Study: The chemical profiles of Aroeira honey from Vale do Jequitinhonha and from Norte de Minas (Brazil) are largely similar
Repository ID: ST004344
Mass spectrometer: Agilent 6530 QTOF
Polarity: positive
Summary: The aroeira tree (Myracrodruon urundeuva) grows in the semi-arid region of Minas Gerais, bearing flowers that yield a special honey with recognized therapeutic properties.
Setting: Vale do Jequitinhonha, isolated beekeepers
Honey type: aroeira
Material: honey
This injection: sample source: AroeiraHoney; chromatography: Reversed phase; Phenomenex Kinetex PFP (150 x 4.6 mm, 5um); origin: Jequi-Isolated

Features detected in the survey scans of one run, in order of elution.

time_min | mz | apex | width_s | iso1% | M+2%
11.82 | 316.115 | 2.1e3 | 4 | - | -
11.82 | 299.058 | 1.4e3 | 4 | - | -
11.82 | 195.098 | 1.2e3 | 5 | - | -
11.82 | 289.125 | 1.0e3 | 8 | - | -
11.82 | 353.162 | 1.0e3 | 9 | - | -
11.82 | 431.185 | 9.9e2 | 8 | - | -
11.82 | 425.173 | 9.3e2 | 4 | - | -
11.83 | 315.109 | 3.2e3 | 6 | - | -
11.83 | 263.119 | 2.1e3 | 6 | - | -
11.83 | 129.102 | 2.0e3 | 46 | - | -
11.83 | 210.149 | 1.4e3 | 5 | - | -
11.83 | 149.096 | 1.3e3 | 5 | - | -
11.83 | 134.893 | 1.2e3 | 4 | - | -
11.83 | 454.201 | 1.1e3 | 5 | - | -
11.83 | 251.124 | 1.0e3 | 10 | - | -
11.83 | 122.054 | 9.9e2 | 8 | - | -
11.83 | 263.163 | 9.5e2 | 6 | - | -
11.83 | 243.156 | 2.4e3 | 9 | - | -
11.83 | 428.738 | 1.2e3 | 4 | - | -
11.83 | 239.092 | 1.1e3 | 6 | - | -
11.83 | 425.217 | 1.0e3 | 4 | - | -
11.83 | 341.268 | 1.0e3 | 10 | - | -
11.84 | 428.231 | 3.1e3 | 4 | 44 | -
11.84 | 264.103 | 2.8e3 | 5 | - | -
11.84 | 305.156 | 1.4e3 | 12 | - | -
11.84 | 137.963 | 1.2e3 | 14 | - | -
11.84 | 299.090 | 1.0e3 | 5 | - | -
11.84 | 282.113 | 1.0e3 | 3 | - | -
11.85 | 348.124 | 2.6e3 | 14 | - | -
11.85 | 133.050 | 1.5e3 | 10 | - | -
11.85 | 349.184 | 1.2e3 | 17 | - | -
11.86 | 253.141 | 2.8e3 | 7 | - | -
11.86 | 161.059 | 2.4e3 | 13 | - | -
11.86 | 303.147 | 1.7e3 | 16 | - | -
11.86 | 105.034 | 1.0e3 | 14 | - | -
11.86 | 215.123 | 9.9e2 | 9 | - | -
11.87 | 213.148 | 2.4e3 | 6 | - | -
11.87 | 151.075 | 1.6e3 | 12 | - | -
11.87 | 133.065 | 1.6e3 | 15 | - | -
11.87 | 304.133 | 1.5e3 | 5 | - | -
11.87 | 325.271 | 1.1e3 | 19 | - | -
11.87 | 379.282 | 1.1e3 | 23 | - | -
11.87 | 257.099 | 1.1e3 | 11 | - | -
11.88 | 297.240 | 3.3e3 | 22 | - | -
11.88 | 369.062 | 2.3e3 | 13 | - | -
11.88 | 382.146 | 1.9e3 | 10 | - | -
11.88 | 245.077 | 1.8e3 | 15 | - | -
11.88 | 270.149 | 1.6e3 | 4 | - | -
11.88 | 134.096 | 1.5e3 | 14 | - | -
11.88 | 576.323 | 1.4e3 | 4 | - | -
11.88 | 111.088 | 1.2e3 | 6 | - | -
11.88 | 421.071 | 1.2e3 | 5 | - | -
11.88 | 136.074 | 9.2e2 | 6 | - | -
11.88 | 233.076 | 1.3e3 | 12 | - | -
11.88 | 158.061 | 1.2e3 | 5 | - | -
11.88 | 279.066 | 1.2e3 | 8 | - | -
11.88 | 121.097 | 1.1e3 | 3 | - | -
11.88 | 421.077 | 9.6e2 | 4 | - | -
11.89 | 337.119 | 2.7e3 | 5 | - | -
11.89 | 261.132 | 2.0e3 | 9 | - | -
11.89 | 353.302 | 1.7e3 | 23 | - | -
11.89 | 348.087 | 1.6e3 | 12 | - | -
11.89 | 159.083 | 1.6e3 | 49 | - | -
11.89 | 207.030 | 1.3e3 | 15 | - | -
11.89 | 443.803 | 1.2e3 | 7 | - | -
11.89 | 381.084 | 1.0e3 | 8 | - | -
11.89 | 287.148 | 9.6e2 | 6 | - | -
11.89 | 311.137 | 9.3e2 | 4 | - | -
11.90 | 228.099 | 1.6e3 | 4 | - | -
11.90 | 223.095 | 1.5e3 | 15 | - | -
11.90 | 281.174 | 1.3e3 | 10 | - | -
11.90 | 274.086 | 1.3e3 | 6 | - | -
11.90 | 446.796 | 1.2e3 | 19 | - | -
11.90 | 237.109 | 1.1e3 | 4 | - | -
11.90 | 309.203 | 1.0e3 | 5 | - | -
11.90 | 137.097 | 1.0e3 | 16 | - | -
11.91 | 273.178 | 1.3e3 | 7 | - | -
11.91 | 255.172 | 1.3e3 | 4 | - | -
11.91 | 149.114 | 1.2e3 | 16 | - | -
11.91 | 441.802 | 1.1e3 | 10 | - | -
11.91 | 336.103 | 9.6e2 | 8 | - | -
11.92 | 279.062 | 1.5e3 | 5 | - | -
11.92 | 441.175 | 1.3e3 | 7 | - | -
11.92 | 211.062 | 1.2e3 | 3 | - | -
11.92 | 477.821 | 1.1e3 | 10 | - | -
11.92 | 116.976 | 1.0e3 | 16 | - | -
11.93 | 249.110 | 2.4e3 | 6 | - | -
11.93 | 130.065 | 1.5e3 | 9 | - | -
11.93 | 152.903 | 1.2e3 | 7 | - | -
11.93 | 325.154 | 1.2e3 | 4 | - | -
11.93 | 337.162 | 1.1e3 | 6 | - | -
11.94 | 315.155 | 3.0e3 | 13 | - | -
11.94 | 265.146 | 1.6e3 | 5 | - | -
11.94 | 349.110 | 1.4e3 | 5 | - | -
11.94 | 317.119 | 1.4e3 | 11 | - | -
11.94 | 134.893 | 1.3e3 | 9 | - | -
11.94 | 363.112 | 1.1e3 | 10 | - | -
11.94 | 269.134 | 1.0e3 | 8 | - | -
11.94 | 315.152 | 3.0e3 | 8 | - | -
11.94 | 455.181 | 2.6e3 | 7 | 33 | -
11.94 | 376.198 | 1.9e3 | 9 | - | -
11.94 | 137.965 | 1.2e3 | 8 | - | -
11.94 | 207.101 | 1.1e3 | 10 | - | -
11.94 | 179.144 | 1.0e3 | 4 | - | -
11.94 | 277.174 | 1.0e3 | 4 | - | -
11.95 | 348.085 | 2.3e3 | 12 | - | -
11.95 | 198.126 | 1.2e3 | 6 | - | -
11.95 | 164.931 | 9.5e2 | 5 | - | -
11.96 | 220.111 | 1.9e3 | 3 | - | -
11.96 | 114.091 | 1.6e3 | 15 | - | -
11.96 | 476.213 | 1.3e3 | 4 | - | -
11.96 | 133.053 | 1.3e3 | 6 | - | -
11.96 | 427.145 | 1.0e3 | 5 | - | -
11.97 | 257.117 | 3.1e3 | 5 | - | -
11.97 | 176.986 | 1.9e3 | 4 | - | -
11.97 | 150.127 | 1.8e3 | 5 | - | -
11.97 | 148.035 | 1.2e3 | 6 | - | -
11.97 | 415.165 | 9.9e2 | 11 | - | -
11.98 | 121.029 | 3.0e3 | 19 | - | -
11.98 | 431.193 | 1.6e3 | 9 | - | -
11.98 | 349.124 | 1.4e3 | 6 | - | -
11.98 | 428.161 | 1.4e3 | 4 | - | -
11.98 | 341.266 | 1.2e3 | 10 | - | -
11.98 | 253.105 | 1.1e3 | 11 | - | -
11.98 | 200.105 | 1.1e3 | 5 | - | -
11.99 | 450.243 | 3.2e3 | 4 | 31 | -
11.99 | 313.125 | 2.5e3 | 7 | 32 | -
11.99 | 281.042 | 1.4e3 | 6 | - | -
11.99 | 241.090 | 1.4e3 | 5 | - | -
11.99 | 265.023 | 1.3e3 | 9 | - | -
11.99 | 200.071 | 1.3e3 | 5 | - | -
11.99 | 251.161 | 1.2e3 | 4 | - | -
11.99 | 186.148 | 1.2e3 | 7 | - | -
11.99 | 311.140 | 1.1e3 | 8 | - | -
11.99 | 167.106 | 1.0e3 | 10 | - | -
11.99 | 119.085 | 1.0e3 | 29 | - | -
11.99 | 161.061 | 1.9e3 | 5 | - | -
11.99 | 449.790 | 1.5e3 | 27 | - | -
11.99 | 365.110 | 1.3e3 | 4 | - | -
11.99 | 204.886 | 1.1e3 | 8 | - | -
11.99 | 384.196 | 1.0e3 | 11 | - | -
11.99 | 351.137 | 9.9e2 | 7 | - | -
11.99 | 330.170 | 9.2e2 | 14 | - | -
12.00 | 367.166 | 3.5e3 | 5 | 30 | -
12.00 | 109.076 | 2.3e3 | 5 | - | -
12.00 | 405.246 | 2.2e3 | 11 | - | -
12.00 | 193.158 | 1.1e3 | 17 | - | -
12.00 | 136.047 | 1.1e3 | 5 | - | -
12.00 | 277.179 | 1.1e3 | 5 | - | -
12.00 | 209.049 | 1.0e3 | 3 | - | -
12.00 | 104.107 | 9.8e2 | 7 | - | -
12.00 | 165.089 | 9.8e2 | 4 | - | -
12.01 | 287.144 | 1.7e3 | 5 | - | -
12.01 | 399.093 | 1.5e3 | 2 | - | -
12.01 | 158.190 | 1.5e3 | 5 | - | -
12.01 | 170.154 | 1.5e3 | 4 | - | -
12.01 | 198.147 | 1.3e3 | 4 | - | -
12.01 | 130.121 | 1.1e3 | 6 | - | -
12.01 | 305.157 | 1.1e3 | 6 | - | -
12.01 | 264.172 | 1.1e3 | 5 | - | -
12.01 | 238.141 | 9.8e2 | 5 | - | -
12.01 | 120.953 | 9.3e2 | 18 | - | -
12.02 | 353.244 | 2.8e3 | 5 | 34 | -
12.02 | 203.082 | 1.7e3 | 4 | - | -
12.02 | 175.087 | 1.3e3 | 5 | - | -
12.02 | 361.099 | 1.1e3 | 13 | - | -
12.02 | 153.090 | 1.1e3 | 14 | - | -
12.02 | 417.204 | 1.1e3 | 4 | - | -
12.02 | 267.157 | 1.0e3 | 5 | - | -
12.02 | 121.096 | 9.4e2 | 6 | - | -
12.03 | 217.103 | 1.6e3 | 5 | - | -
12.03 | 223.130 | 1.5e3 | 8 | - | -
12.03 | 269.064 | 1.1e3 | 4 | - | -
12.03 | 179.071 | 1.1e3 | 6 | - | -
12.05 | 100.957 | 2.0e3 | 5 | - | -
12.06 | 151.034 | 2.0e3 | 5 | - | -
12.06 | 126.970 | 1.6e3 | 7 | - | -
12.06 | 227.125 | 1.3e3 | 4 | - | -
12.07 | 243.089 | 1.4e3 | 5 | - | -
12.08 | 182.962 | 1.4e3 | 4 | - | -
12.08 | 198.150 | 1.3e3 | 8 | - | -
12.08 | 114.066 | 1.3e3 | 12 | - | -
12.08 | 285.112 | 1.3e3 | 6 | - | -
12.08 | 158.002 | 1.3e3 | 4 | - | -
12.09 | 149.047 | 1.5e3 | 5 | - | -
12.09 | 137.963 | 1.1e3 | 3 | - | -
12.10 | 139.963 | 1.6e3 | 5 | - | -
12.10 | 177.958 | 1.5e3 | 5 | - | -
12.10 | 137.134 | 1.4e3 | 4 | - | -
12.10 | 182.985 | 1.4e3 | 5 | - | -
12.10 | 106.068 | 1.3e3 | 5 | - | -
12.10 | 265.070 | 1.2e3 | 5 | - | -
12.10 | 101.964 | 9.9e2 | 6 | - | -
12.11 | 391.284 | 2.8e3 | 44 | - | -
12.11 | 160.076 | 2.4e3 | 7 | - | -
12.11 | 138.089 | 2.1e3 | 5 | - | -
12.11 | 112.006 | 1.9e3 | 5 | - | -
12.11 | 115.957 | 1.8e3 | 7 | - | -
12.11 | 155.106 | 1.7e3 | 4 | - | -
12.11 | 209.115 | 9.7e2 | 8 | - | -
12.12 | 329.168 | 1.5e3 | 5 | - | -
12.12 | 112.955 | 1.1e3 | 4 | - | -
12.14 | 113.964 | 2.6e3 | 3 | - | -
